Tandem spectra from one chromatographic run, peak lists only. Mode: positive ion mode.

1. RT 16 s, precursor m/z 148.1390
very strong, over 50%: 84.052	84.088	148.139
strong, 20 to 50%: 87.000	105.009
medium, 5 to 20%: 82.021	85.037	85.094	87.052	96.994	100.032	100.119	110.015	123.020	128.025	133.041
weak, up to 5%: 102.062	131.025

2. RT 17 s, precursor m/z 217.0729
very strong, over 50%: 162.999
strong, 20 to 50%: 84.967	144.989	160.051	190.994
medium, 5 to 20%: 84.089	101.014	119.024	124.029	126.978	135.004	142.041	147.020	153.015	164.997	170.035	178.978	181.009

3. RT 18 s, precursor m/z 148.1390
very strong, over 50%: 84.052	84.088	87.000	105.010	148.139
strong, 20 to 50%: 68.990	96.995	100.032	100.119	118.042	123.019	128.026	146.037
medium, 5 to 20%: 82.022	85.097	110.016	118.018
weak, up to 5%: 131.024

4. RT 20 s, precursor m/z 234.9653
very strong, over 50%: 163.000	190.994	218.988
strong, 20 to 50%: 84.967	126.978	144.988	163.999	164.998	184.017	192.992	200.978	219.990	220.987
medium, 5 to 20%: 116.993	153.014	154.975	158.933	191.995

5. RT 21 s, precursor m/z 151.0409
very strong, over 50%: 87.000	105.010	123.020
strong, 20 to 50%: 68.990	100.030	128.025	146.036
medium, 5 to 20%: 82.021	88.001	88.997	95.068	96.995	106.010	107.007	110.015	118.041	124.021	129.026

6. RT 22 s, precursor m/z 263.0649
very strong, over 50%: 190.994	218.988
strong, 20 to 50%: 162.999	200.977
medium, 5 to 20%: 119.025	129.010	131.025	144.988	147.020	154.973	155.024	172.983	173.034	182.968	185.034	191.995	192.992	219.989

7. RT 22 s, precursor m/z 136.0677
very strong, over 50%: 119.041
strong, 20 to 50%: 136.068
medium, 5 to 20%: 92.031	93.052	94.047	120.043
weak, up to 5%: 82.048	91.061	107.055	109.057	110.042	131.024

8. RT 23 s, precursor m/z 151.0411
very strong, over 50%: 87.000	105.010
strong, 20 to 50%: 68.990	100.031	123.020	128.025	146.036
medium, 5 to 20%: 82.021	88.001	88.998	95.067	96.995	106.011	107.007	110.016	118.042	124.021	129.026

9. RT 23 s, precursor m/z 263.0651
very strong, over 50%: 162.999	190.993	218.988
strong, 20 to 50%: 147.020	173.034	200.978
medium, 5 to 20%: 101.015	119.025	129.009	131.025	144.989	153.015	154.973	155.025	161.035	172.984	182.969	219.990

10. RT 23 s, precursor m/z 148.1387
very strong, over 50%: 84.052	84.088	87.000	100.119	105.010
strong, 20 to 50%: 85.095	110.015	123.020	128.025
medium, 5 to 20%: 68.990	70.075	82.021	96.995	100.031	101.118	118.041	146.035	148.139

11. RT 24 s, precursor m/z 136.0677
very strong, over 50%: 119.041	136.067
strong, 20 to 50%: 92.031
medium, 5 to 20%: 91.062	93.052	94.046	109.057	110.041	120.043
weak, up to 5%: 107.057	121.047

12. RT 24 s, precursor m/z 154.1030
very strong, over 50%: 95.067
strong, 20 to 50%: 88.998	107.007
medium, 5 to 20%: 70.988	83.068	87.000	88.001	102.028	105.009	106.011	112.093	123.020	124.020	125.019	128.025	129.027	130.024	148.034

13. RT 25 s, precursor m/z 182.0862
very strong, over 50%: 91.061	119.055	136.082
strong, 20 to 50%: 95.055	107.056	123.050	131.025	149.035
medium, 5 to 20%: 92.065	105.052	113.015	118.072	135.097	138.997	148.046	154.989	157.007	173.000

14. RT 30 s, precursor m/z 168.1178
very strong, over 50%: 84.967	134.066
strong, 20 to 50%: 95.067
medium, 5 to 20%: 84.089	102.976	119.026	120.088	120.987	124.054	124.083	128.026	137.049	149.051	150.061	152.076	154.989	166.079
weak, up to 5%: 105.052

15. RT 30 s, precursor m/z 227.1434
very strong, over 50%: 227.144
strong, 20 to 50%: 135.097	136.105	149.113
medium, 5 to 20%: 105.012	112.057	117.009	131.024	137.114	159.020	163.131	164.998	177.026	179.123	187.011	191.124	205.024	209.134

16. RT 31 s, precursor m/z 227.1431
very strong, over 50%: 135.097	149.113	227.144
strong, 20 to 50%: 136.106	174.989	209.133
medium, 5 to 20%: 95.067	100.083	112.057	137.113	163.129	163.998	164.997	179.123	184.976	187.014	191.124	205.024

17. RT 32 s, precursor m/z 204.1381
very strong, over 50%: 182.986
strong, 20 to 50%: 120.987	138.997	154.990	157.007	158.134	164.976	173.001	200.995
medium, 5 to 20%: 70.074	84.089	102.977	130.981	136.981	156.979	158.008	174.991	204.137

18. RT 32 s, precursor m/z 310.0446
very strong, over 50%: 238.007
strong, 20 to 50%: 219.996	256.018
medium, 5 to 20%: 84.089	98.981	136.067	162.061	189.038	190.994	196.049	201.986	239.011	240.040	250.026	254.053	264.041	265.156	282.051

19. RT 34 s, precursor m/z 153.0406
very strong, over 50%: 87.000	105.010
strong, 20 to 50%: 68.991	88.998	95.067	104.056	107.007	118.041	123.019	128.026	133.058	146.035
medium, 5 to 20%: 88.001	100.030	105.061	106.010	110.015	125.017

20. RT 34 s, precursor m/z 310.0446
very strong, over 50%: 238.007
strong, 20 to 50%: 219.997	256.018
medium, 5 to 20%: 84.088	162.059	201.987	221.002	222.031	238.060	239.010	250.025	257.018	264.041
weak, up to 5%: 189.038	194.033	228.026	236.042	254.051

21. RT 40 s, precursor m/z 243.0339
very strong, over 50%: 162.060
strong, 20 to 50%: 208.034	226.043
medium, 5 to 20%: 116.055	132.051	133.057	134.066	144.052	150.059	151.064	163.062	172.013	178.055	188.039	190.023	222.030	236.029	238.007

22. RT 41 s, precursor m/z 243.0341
very strong, over 50%: 162.060
strong, 20 to 50%: 134.065	208.034	226.043
medium, 5 to 20%: 116.055	144.049	150.061	151.063	163.065	172.012	185.048	188.040	190.023	192.055	218.018	219.996	236.030	238.006

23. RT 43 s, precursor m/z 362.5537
very strong, over 50%: 162.060
strong, 20 to 50%: 136.068	150.061	178.055	208.048	238.007	254.038
medium, 5 to 20%: 134.065	162.024	163.064	199.043	200.034	209.040	219.995	236.027	256.015	280.018	301.994

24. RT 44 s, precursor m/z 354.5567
very strong, over 50%: 162.061	208.049
strong, 20 to 50%: 199.045	238.006
medium, 5 to 20%: 134.066	150.060	163.064	185.046	219.997	254.037	256.017
weak, up to 5%: 132.107	178.053	230.044	236.028	243.033	264.038	280.015

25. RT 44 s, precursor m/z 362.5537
very strong, over 50%: 162.060
strong, 20 to 50%: 136.067	150.060	178.055	208.049	238.006	254.037	256.017
medium, 5 to 20%: 163.063	199.045	200.034	204.036	216.047	219.996	226.042	236.029	267.994	280.017

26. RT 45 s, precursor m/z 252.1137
very strong, over 50%: 136.068
strong, 20 to 50%: 150.061	162.061	238.007
medium, 5 to 20%: 104.057	132.049	133.057	134.066	137.052	144.050	148.043	162.024	178.055	190.024	204.034	208.033	219.995	226.044

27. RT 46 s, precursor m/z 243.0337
very strong, over 50%: 162.061
strong, 20 to 50%: 134.066	208.034
medium, 5 to 20%: 116.055	144.051	150.060	151.064	163.063	172.013	188.040	190.023	218.018	226.043	236.029	238.007
weak, up to 5%: 133.058	207.025	219.997

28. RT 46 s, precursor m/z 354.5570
very strong, over 50%: 162.061	208.049
strong, 20 to 50%: 199.044	238.007
medium, 5 to 20%: 134.066	150.061	163.063	185.046	219.997	221.039	226.042	230.042	236.028	254.039	256.017
weak, up to 5%: 194.052	264.040	280.017

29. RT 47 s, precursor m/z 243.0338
very strong, over 50%: 162.061
strong, 20 to 50%: 134.066	208.034
medium, 5 to 20%: 116.056	144.051	150.060	151.064	163.064	172.012	188.039	190.024	218.017	226.044	236.027	238.007
weak, up to 5%: 185.048	207.024	219.996

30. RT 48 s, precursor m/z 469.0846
very strong, over 50%: 246.042
medium, 5 to 20%: 162.060	199.045	208.050	247.044	264.040
weak, up to 5%: 178.055	221.040	230.044	238.007	240.050	243.033	254.039	265.042	280.016	367.043	383.022

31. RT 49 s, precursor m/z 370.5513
very strong, over 50%: 150.061	162.061	178.055	238.006	254.037
strong, 20 to 50%: 136.045	152.074	162.024	200.034	204.034	208.034	219.998	226.044	236.028	252.024	256.017	270.031	280.019

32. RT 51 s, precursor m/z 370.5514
very strong, over 50%: 150.060	162.060	178.055	238.008	254.039
strong, 20 to 50%: 162.024	200.033	204.033	208.033	218.016	219.996	236.030	252.023	256.015	270.033	280.017
medium, 5 to 20%: 136.046	226.043

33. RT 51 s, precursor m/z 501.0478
very strong, over 50%: 262.036
strong, 20 to 50%: 200.037	245.034	399.051
medium, 5 to 20%: 150.058	173.049	178.056	186.022	236.029	238.005	246.039	254.037	263.038	267.996	270.030	280.017	367.005	381.042

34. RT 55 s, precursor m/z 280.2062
very strong, over 50%: 235.185	280.205
strong, 20 to 50%: 120.086	151.128	219.192
medium, 5 to 20%: 70.073	84.090	110.077	130.071	169.940	178.057	202.075	232.086	232.117	236.192	238.007	254.038	263.908

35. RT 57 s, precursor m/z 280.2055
very strong, over 50%: 235.186	280.208
strong, 20 to 50%: 151.128
medium, 5 to 20%: 120.086	121.070	136.070	146.069	169.938	203.943	219.189	232.090	232.110	236.188
weak, up to 5%: 91.062	130.070	135.062	152.131	177.141

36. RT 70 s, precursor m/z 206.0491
very strong, over 50%: 128.055	146.065
medium, 5 to 20%: 118.072	129.051	144.049	148.045	162.060	174.990	184.975
weak, up to 5%: 91.061	103.061	116.057	117.063	132.050	138.967	156.981	204.001	206.049

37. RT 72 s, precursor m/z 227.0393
very strong, over 50%: 146.066
strong, 20 to 50%: 128.056	174.990	183.050	184.973	192.056	202.020	220.032
medium, 5 to 20%: 84.088	117.063	118.070	123.050	134.067	135.068	145.056	162.059	163.062	222.012

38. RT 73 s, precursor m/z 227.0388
very strong, over 50%: 146.066
strong, 20 to 50%: 128.056	174.991	184.974	192.055	202.021	220.033
medium, 5 to 20%: 84.090	117.062	118.071	145.057	147.070	156.979	162.061	163.061	172.047	183.054	222.011

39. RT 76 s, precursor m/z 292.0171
very strong, over 50%: 204.001	222.012
strong, 20 to 50%: 240.022
medium, 5 to 20%: 185.993	206.121	223.015
weak, up to 5%: 98.981	107.055	120.086	132.087	146.066	149.064	202.026	205.004	220.037	224.054	241.024	254.041

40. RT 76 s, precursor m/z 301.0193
very strong, over 50%: 186.095	221.063
strong, 20 to 50%: 146.018	185.088
medium, 5 to 20%: 108.074	146.067	164.029	204.035	209.988	218.076	219.973	223.060	230.936	233.989	237.984	238.048	248.945	276.081

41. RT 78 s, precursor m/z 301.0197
very strong, over 50%: 186.096	221.063
strong, 20 to 50%: 185.088	223.060
medium, 5 to 20%: 108.073	110.076	128.007	146.019	187.099	204.037	212.921	219.047	222.069	230.935	237.981	248.947	263.910	276.078

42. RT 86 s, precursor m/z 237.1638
very strong, over 50%: 234.956
medium, 5 to 20%: 98.984	107.056	134.064	144.084	150.060	162.061	167.923	168.934	169.937	174.990	198.938	201.928	203.942	204.951	216.948
weak, up to 5%: 185.934	220.137

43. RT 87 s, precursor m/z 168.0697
very strong, over 50%: 84.967
medium, 5 to 20%: 102.978	120.086	120.986
weak, up to 5%: 122.029

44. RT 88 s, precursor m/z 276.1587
very strong, over 50%: 234.956
strong, 20 to 50%: 252.966
medium, 5 to 20%: 198.935	216.946	235.955	236.956	253.964
weak, up to 5%: 70.074	84.967	107.054	132.107	136.083	169.940	203.945	213.926	230.930	248.946	257.973

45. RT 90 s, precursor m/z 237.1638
very strong, over 50%: 234.956
strong, 20 to 50%: 107.056
medium, 5 to 20%: 144.087	168.931	169.939	174.990	183.919	198.935	201.930	203.944	204.950	216.944	217.946	220.139
weak, up to 5%: 167.922	185.934	186.935	208.934

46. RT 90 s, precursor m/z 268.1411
very strong, over 50%: 107.055	206.123
medium, 5 to 20%: 108.059	110.083	130.072	136.064	149.065	159.097	164.078	190.969	201.011	234.957	264.918
weak, up to 5%: 148.120	149.023

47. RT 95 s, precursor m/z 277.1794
very strong, over 50%: 234.956
strong, 20 to 50%: 100.083	252.966
medium, 5 to 20%: 118.093	136.081	169.937	198.937	216.946	235.954	236.951
weak, up to 5%: 91.061	116.076	119.056	158.123	183.917	186.940	230.934	248.940

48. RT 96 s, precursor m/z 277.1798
very strong, over 50%: 234.956
strong, 20 to 50%: 100.082	118.092	252.967
medium, 5 to 20%: 82.072	136.081	216.946	235.957	236.954
weak, up to 5%: 84.088	84.968	158.126	170.967	198.936	199.935	234.920	253.965	266.952

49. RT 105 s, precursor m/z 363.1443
very strong, over 50%: 304.096
strong, 20 to 50%: 260.107	278.117
medium, 5 to 20%: 86.041	99.064	154.055	205.102	206.106	215.142	232.114	261.111	305.099	320.895	330.899	332.892	336.922	338.910	356.923

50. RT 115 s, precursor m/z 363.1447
very strong, over 50%: 304.097
strong, 20 to 50%: 260.107	278.117
medium, 5 to 20%: 110.078	150.062	176.078	232.111	305.100
weak, up to 5%: 86.043	120.086	121.108	167.110	233.101	279.119	310.920	319.201	336.912	337.211

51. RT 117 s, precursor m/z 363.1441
very strong, over 50%: 278.117	304.096
strong, 20 to 50%: 260.107
medium, 5 to 20%: 86.043	113.075	176.076	231.076	261.112	276.105	279.119	305.105	337.208	338.909
weak, up to 5%: 219.083	232.108	233.094	310.911	320.893

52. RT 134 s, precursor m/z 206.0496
very strong, over 50%: 132.050	178.055
strong, 20 to 50%: 174.990
medium, 5 to 20%: 84.966	118.072	138.969	148.044	156.980	160.046	162.063	184.975
weak, up to 5%: 104.056	120.959	133.054	146.066	158.997	179.058	206.051

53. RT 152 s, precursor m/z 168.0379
very strong, over 50%: 84.967
medium, 5 to 20%: 102.977	104.055	124.092	132.051	160.042
weak, up to 5%: 105.061	120.086	133.987	156.979

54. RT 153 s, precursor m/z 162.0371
very strong, over 50%: 116.056	144.050
strong, 20 to 50%: 89.046	134.066
medium, 5 to 20%: 91.062	107.055	117.061	128.032	133.058	143.042	144.084	145.056	148.042
weak, up to 5%: 104.055	105.054	106.072	146.067	160.048

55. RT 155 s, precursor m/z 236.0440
very strong, over 50%: 162.061
strong, 20 to 50%: 161.053
medium, 5 to 20%: 116.056	133.057	134.066	144.050	147.050	148.047	163.063	178.056	192.039	202.023	210.048	220.032	228.059
weak, up to 5%: 176.076	208.012	218.015

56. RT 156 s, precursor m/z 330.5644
very strong, over 50%: 162.060
strong, 20 to 50%: 282.033
medium, 5 to 20%: 163.063	202.023	208.065	210.048	220.033	228.059	238.043	246.012	254.038	256.053	264.022	300.043
weak, up to 5%: 134.066	144.050	190.055	283.036

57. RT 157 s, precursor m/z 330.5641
very strong, over 50%: 162.060
strong, 20 to 50%: 282.032
medium, 5 to 20%: 163.063	202.023	208.065	210.048	220.033	228.058	238.043	246.011	254.037	256.053	264.022	300.042
weak, up to 5%: 144.050	190.055	192.038	283.035

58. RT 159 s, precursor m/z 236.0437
very strong, over 50%: 162.060
medium, 5 to 20%: 116.056	134.066	144.050	161.053	163.064	192.039	202.022	210.048	220.032	228.059
weak, up to 5%: 107.056	133.058	148.044	208.009	208.030	218.014	233.991

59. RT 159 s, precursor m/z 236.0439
very strong, over 50%: 162.060
medium, 5 to 20%: 107.056	116.056	134.065	144.050	163.064	192.039	210.049	220.034	228.058
weak, up to 5%: 146.066	148.047	161.055	174.027	190.022	202.022	208.012	218.012

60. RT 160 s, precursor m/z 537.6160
very strong, over 50%: 162.060	208.065	282.033	453.063
strong, 20 to 50%: 190.055	264.022	471.074
medium, 5 to 20%: 163.064	209.069	236.045	246.012	283.036	300.042	454.067	472.076
weak, up to 5%: 191.058	256.053	455.069

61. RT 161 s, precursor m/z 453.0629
very strong, over 50%: 282.032
strong, 20 to 50%: 264.022
medium, 5 to 20%: 162.061	210.051	228.059	238.043	246.014	254.037	256.053	273.029	283.035	300.042	453.064
weak, up to 5%: 190.055	202.023	208.066	220.032	230.046

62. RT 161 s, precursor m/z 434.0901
very strong, over 50%: 162.061	230.047
strong, 20 to 50%: 282.033
medium, 5 to 20%: 163.064	190.055	208.066	231.050	264.022	300.043
weak, up to 5%: 238.043	246.011	256.053	283.035

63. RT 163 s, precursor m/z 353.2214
very strong, over 50%: 162.061	165.107	336.196
strong, 20 to 50%: 248.180	282.034	294.184	353.222
medium, 5 to 20%: 84.088	110.077	122.076	130.093	210.047	231.154	249.164	256.053	264.021	290.188	337.198

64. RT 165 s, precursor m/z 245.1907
very strong, over 50%: 162.060
strong, 20 to 50%: 210.049	238.043
medium, 5 to 20%: 86.104	116.057	134.066	144.051	163.064	174.028	192.038	202.021	208.032	220.033	228.058	236.028
weak, up to 5%: 190.021	218.019	226.043

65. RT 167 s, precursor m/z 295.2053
very strong, over 50%: 107.056	206.122	278.178
medium, 5 to 20%: 102.098	108.057	110.078	149.066	161.113	162.061	207.126	208.059	224.055	226.051	234.037	237.130	250.033	252.050	279.182

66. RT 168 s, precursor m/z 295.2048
very strong, over 50%: 107.056	206.122
strong, 20 to 50%: 278.178
medium, 5 to 20%: 84.088	102.098	110.076	120.086	130.128	136.081	149.066	161.113	162.060	191.038	207.125	208.060	224.056	252.048	279.184

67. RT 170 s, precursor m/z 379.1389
very strong, over 50%: 216.092
strong, 20 to 50%: 234.127	240.091	246.102	286.096
medium, 5 to 20%: 171.155	204.092	217.097	218.106	230.107	241.097	258.103	260.107	287.099	364.188	379.140
weak, up to 5%: 242.108	315.125

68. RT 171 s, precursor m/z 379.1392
very strong, over 50%: 216.093
strong, 20 to 50%: 218.106	234.128	240.091	246.103	286.098
medium, 5 to 20%: 84.088	156.086	162.060	204.091	217.093	230.107	241.097	258.103	260.108	287.101	315.120	379.136

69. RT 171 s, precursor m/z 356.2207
very strong, over 50%: 110.077	356.222
strong, 20 to 50%: 156.084	310.216
medium, 5 to 20%: 84.088	95.068	116.078	136.080	138.098	162.060	165.107	170.124	182.086	215.146	282.033	297.128	311.217	354.211

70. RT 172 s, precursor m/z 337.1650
very strong, over 50%: 234.128
medium, 5 to 20%: 84.090	107.056	110.077	121.071	162.061	206.122	235.131	282.030	294.187	319.202
weak, up to 5%: 86.042	129.107	130.073	150.063	201.129	207.127	300.046

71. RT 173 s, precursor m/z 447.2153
very strong, over 50%: 177.060
strong, 20 to 50%: 145.034
medium, 5 to 20%: 162.061	175.044	178.063	311.096
weak, up to 5%: 86.106	117.039	130.092	136.082	146.037	149.066	176.047	201.126	229.161	251.145	282.033	359.117

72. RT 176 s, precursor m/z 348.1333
very strong, over 50%: 132.050	330.123	348.133
strong, 20 to 50%: 244.112
medium, 5 to 20%: 105.064	110.077	129.109	133.056	146.066	176.075	216.119	245.114	248.143	249.125	300.016	313.100	328.009	331.129

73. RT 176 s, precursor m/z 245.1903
very strong, over 50%: 86.103
strong, 20 to 50%: 155.123	162.061
medium, 5 to 20%: 81.077	84.089	102.098	103.061	112.118	120.088	121.034	123.125	132.050	194.076	202.089	209.100	210.049	220.033	238.045

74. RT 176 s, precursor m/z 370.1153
very strong, over 50%: 179.123	350.210
strong, 20 to 50%: 130.092	262.198	351.214	367.238	370.112
medium, 5 to 20%: 84.087	110.078	126.096	137.078	176.086	180.125	263.197	304.205	308.201	324.194	368.234

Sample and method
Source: Mus musculus
MS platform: impact
Sample: health: Chagas disease (infected); extract: 50% methanol; latitude and longitude as deposited: 32.84 N, 117.26 W; method: LC-MS C18 positive ESI, maXis Impact; time: day 64 post-infection; infection phase: post; treatment: Trypanosoma cruzi infection (CL+Luc); material: feces
